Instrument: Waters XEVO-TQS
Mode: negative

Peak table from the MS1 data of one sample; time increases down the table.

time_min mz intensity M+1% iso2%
8.11 428.550 3.9e5 - -
8.14 422.030 1.3e6 - -
8.14 450.637 5.0e5 - -
8.18 422.828 2.6e5 - -
8.21 450.438 1.2e6 - -
8.21 686.003 3.0e5 - -
8.24 630.323 4.3e5 - -
8.24 422.096 3.6e5 - -
8.28 451.236 1.9e5 - -
8.31 450.305 1.3e6 - -
8.31 422.562 1.2e6 - -
8.31 422.496 7.4e5 - -
8.34 450.504 5.2e5 - -
8.34 422.163 5.0e5 - -
8.34 450.571 2.9e5 - -
8.38 548.498 2.4e5 - -
8.41 825.832 2.4e5 - -
8.44 450.038 7.3e5 - -
8.44 450.171 5.2e5 - -
8.48 422.030 9.0e5 - -
8.48 450.238 4.2e5 - -
8.51 855.966 6.8e5 - -
8.51 554.552 1.7e5 - -
8.54 422.762 1.3e5 - -
8.58 422.629 3.3e5 - -
8.58 449.972 3.1e5 - -
8.64 422.030 8.0e5 - -
8.68 449.905 5.8e5 - -
8.68 450.105 5.4e5 - -
8.68 423.294 2.5e5 - -
8.71 422.096 8.5e5 - -
8.71 422.828 3.7e5 - -
8.71 450.171 3.6e5 - -
8.78 450.438 9.1e5 - -
8.81 422.363 9.8e5 - -
8.85 548.498 4.3e5 - -
8.85 132.800 2.3e5 - -
8.88 450.305 4.3e5 - -
8.88 450.038 3.7e5 - -
9.01 450.571 1.0e6 - -
9.01 422.229 5.7e5 - -
9.01 422.496 5.3e5 - -
9.01 421.963 4.1e5 - -
9.05 421.830 5.4e5 - -
9.08 615.222 1.2e5 - -
9.11 422.762 3.4e5 - -
9.18 422.562 4.5e5 - -
9.21 421.764 3.8e5 - -
9.21 421.897 3.2e5 - -
9.25 422.363 4.1e5 - -
9.35 421.963 5.7e5 - -
9.35 422.096 3.1e5 - -
9.35 492.882 2.2e5 - -
9.38 450.305 4.1e5 - -
9.38 450.371 3.2e5 - -
9.41 722.125 3.3e5 - -
9.45 422.629 6.3e5 - -
9.45 450.903 3.0e5 - -
9.55 422.296 4.3e5 - -
9.55 134.397 3.1e5 - -
9.61 450.903 2.7e5 - -
9.61 878.051 7.1e4 - -
9.68 747.470 3.5e5 - -
9.68 588.745 1.8e5 - -
9.71 421.830 9.0e5 - -
9.75 742.547 5.9e5 - -
9.78 422.629 2.4e5 - -
9.85 421.764 4.6e5 123 -
9.85 561.670 2.2e5 - -
9.88 550.627 4.4e5 - -
9.88 450.105 4.3e5 - -
9.98 421.897 6.0e5 - -
10.02 450.770 4.3e5 - -
10.02 422.363 2.5e5 - -
10.05 450.038 5.9e5 - -
10.05 517.164 2.2e5 - -
10.08 722.657 2.9e5 - -
10.12 421.830 3.4e5 - -
10.15 422.496 5.3e5 - -
10.15 615.022 4.5e5 - -
10.25 752.525 1.6e5 - -
10.32 568.655 3.1e5 - -
10.35 714.009 4.0e5 - -
10.45 422.629 3.5e5 - -
10.55 421.963 5.5e5 - -
10.62 450.171 2.9e5 - -
10.62 450.438 2.0e5 - -
10.65 450.637 3.1e5 - -
10.82 602.715 2.3e5 - -
10.82 677.022 2.1e5 - -
10.85 570.784 2.1e5 - -
10.89 593.136 3.5e5 - -
10.99 330.949 7.5e4 - -
11.09 521.621 3.2e5 - -
11.15 712.479 1.9e5 - -
11.22 380.648 2.1e5 - -
11.29 135.129 2.7e5 - -
11.32 583.157 1.6e5 - -
11.32 422.363 1.5e5 - -
11.35 330.883 3.0e5 - -
11.45 614.823 6.3e5 - -
11.45 644.692 1.8e5 - -
11.52 500.932 7.5e5 - -
11.55 422.296 5.3e5 - -
11.55 162.878 1.6e5 - -
11.72 421.830 6.1e5 - -
11.79 492.150 1.2e5 - -
11.92 422.895 4.0e5 - -
12.02 606.707 2.3e5 - -
12.02 422.296 2.2e5 - -
12.06 860.091 1.7e5 - -
12.16 422.496 6.2e5 - -
12.26 421.963 2.6e5 - -
12.32 538.719 2.8e5 - -
12.39 381.048 1.8e5 - -
12.42 532.731 9.1e4 - -
12.59 422.096 1.2e6 - -
12.72 605.909 2.0e5 - -
12.82 163.144 4.9e5 - -
12.92 451.103 8.3e5 - -
12.92 451.302 4.4e5 - -
12.92 423.760 2.8e5 - -
12.96 423.294 8.1e5 - -
12.96 424.491 3.4e5 - -
12.99 450.837 7.6e5 101 -
12.99 423.693 6.9e5 - -
12.99 338.933 5.6e5 - -
13.03 423.494 1.3e6 - -
13.03 548.431 7.7e5 - -
13.03 412.184 6.1e5 - -
13.03 452.034 2.3e5 - -
13.06 423.627 1.1e6 - -
13.06 423.161 9.0e5 - -
13.06 451.635 7.8e5 - -
13.09 423.094 1.1e6 - -
13.09 548.498 7.0e5 - -
13.09 604.977 6.8e5 - -
13.09 395.152 2.9e5 - -
13.13 604.246 7.0e5 164 -
13.13 394.354 6.9e5 - -
13.13 135.129 4.7e5 - -
13.16 449.772 9.5e5 - -
13.16 604.379 9.1e5 - -
13.16 604.179 6.2e5 113 -
13.16 440.126 5.5e5 - -
13.19 451.236 1.2e6 - -
13.19 412.516 5.8e5 - -
13.19 393.954 2.8e5 - -
13.23 604.113 1.3e6 - -
13.23 450.903 7.4e5 - -
13.23 197.212 6.6e5 - -
13.23 548.099 5.8e5 - -
13.23 136.993 4.2e5 - -
13.29 164.275 7.1e5 - -
13.29 411.984 6.1e5 - -
13.29 604.046 5.8e5 - -
13.33 450.970 9.1e5 - -
13.33 422.762 8.8e5 112 -
13.33 133.067 7.5e5 - -
13.33 158.552 6.6e5 - -
13.36 134.797 8.7e5 - -
13.36 423.360 7.4e5 - -
13.39 134.464 9.7e5 - -
13.39 200.140 7.7e5 - -
13.39 137.858 5.8e5 - -
13.43 165.140 1.3e6 - -
13.43 164.341 1.1e6 - -
13.43 134.996 8.8e5 - -
13.43 158.752 6.6e5 - -
13.43 548.564 4.1e5 - -
13.46 311.189 9.3e5 - -
13.46 422.961 5.6e5 - -
13.53 260.223 1.1e6 - -
13.53 132.934 1.0e6 - -
13.53 134.930 8.2e5 - -
13.53 165.206 6.4e5 - -
13.56 259.292 1.1e6 - -
13.56 150.634 8.0e5 - -
13.56 132.800 7.1e5 - -
13.59 257.229 1.2e6 - -
13.59 422.629 9.6e5 - -
13.59 422.828 9.1e5 - -
13.63 198.210 8.2e5 - -
13.63 178.714 4.9e5 - -
13.66 311.122 1.2e6 - -
13.66 133.133 9.7e5 - -
13.66 422.695 7.5e5 - -
13.69 412.184 1.0e6 - -
13.69 266.744 5.4e5 - -
13.73 256.165 1.2e6 - -
13.76 199.475 1.1e6 - -
13.76 260.157 9.9e5 - -
13.76 423.227 7.2e5 - -
13.79 256.231 1.1e6 - -
13.83 402.138 6.2e5 - -
13.86 196.148 1.2e6 - -
13.86 137.525 9.3e5 - -
13.86 440.059 6.1e5 - -
13.89 324.828 9.3e5 - -
13.93 259.358 1.3e6 - -
13.93 268.940 1.1e6 - -
14.03 310.923 8.6e5 - -
14.03 265.280 7.5e5 - -
14.03 690.859 6.7e5 - -
14.06 415.909 1.2e6 - -
14.06 325.959 9.8e5 - -
14.06 312.719 7.8e5 - -
14.06 383.376 7.8e5 - -
14.06 399.011 7.2e5 - -
14.10 259.492 1.3e6 - -
14.13 325.427 1.1e6 - -
14.13 316.645 9.4e5 - -
14.16 134.531 1.3e6 - -
14.16 199.940 1.3e6 - -
14.16 450.171 1.2e6 - -
14.16 415.710 1.1e6 - -
14.16 404.400 9.8e5 - -
14.16 178.781 7.2e5 - -
14.16 311.389 6.9e5 - -
14.16 451.502 4.7e5 - -
14.20 200.007 1.1e6 - -
14.20 484.766 7.4e5 - -
14.23 335.207 1.3e6 - -
14.23 178.581 1.2e6 - -
14.23 325.161 9.0e5 - -
14.23 367.276 8.5e5 - -
14.26 199.541 1.3e6 - -
14.26 278.920 1.3e6 - -
14.26 334.742 1.3e6 - -
14.26 199.874 1.3e6 - -
14.26 312.786 1.2e6 - -
14.26 691.192 1.1e6 - -
14.26 292.892 1.1e6 - -
14.26 108.445 8.7e5 - -
14.26 168.600 7.0e5 - -
14.30 267.276 9.5e5 - -
14.36 108.911 1.3e6 - -
14.36 266.744 1.1e6 - -
14.36 339.066 1.1e6 92 -
14.36 615.089 9.4e5 - -
14.36 472.791 4.9e5 - -
14.40 450.305 1.1e6 - -
14.40 297.084 1.1e6 - -
14.40 480.907 1.0e6 - -
14.40 150.900 8.6e5 - -
14.43 267.077 1.1e6 - -
14.43 108.578 9.5e5 - -
14.43 150.700 9.3e5 - -
14.43 199.608 8.7e5 - -
14.43 199.342 8.4e5 - -
14.50 422.229 9.1e5 87 -
14.50 343.324 8.9e5 - -
14.50 601.385 8.6e5 - -
14.50 255.699 7.6e5 - -
14.53 366.610 1.3e6 - -
14.53 151.233 1.2e6 - -
14.53 108.645 1.1e6 - -
14.53 334.675 1.1e6 - -
14.53 162.878 8.2e5 - -
14.56 411.917 1.3e6 - -
14.56 265.147 9.3e5 - -
14.56 151.765 8.9e5 - -
14.60 257.495 1.1e6 - -
14.60 366.743 7.3e5 - -
14.63 413.315 9.7e5 - -
14.63 265.214 9.6e5 - -
14.63 151.100 8.2e5 - -
14.66 450.305 8.8e5 - -
14.66 450.837 8.5e5 - -
14.66 367.143 8.3e5 - -
14.66 110.575 7.6e5 - -
14.66 268.940 6.8e5 - -
14.70 178.980 9.7e5 - -
14.70 135.728 8.9e5 - -
14.70 264.881 8.3e5 - -
14.73 264.748 1.3e6 - -
14.73 135.196 1.2e6 - -
14.73 257.762 1.0e6 - -
14.76 366.943 9.2e5 - -
14.80 135.928 1.1e6 - -
14.80 168.800 7.2e5 - -
14.86 293.358 1.1e6 - -
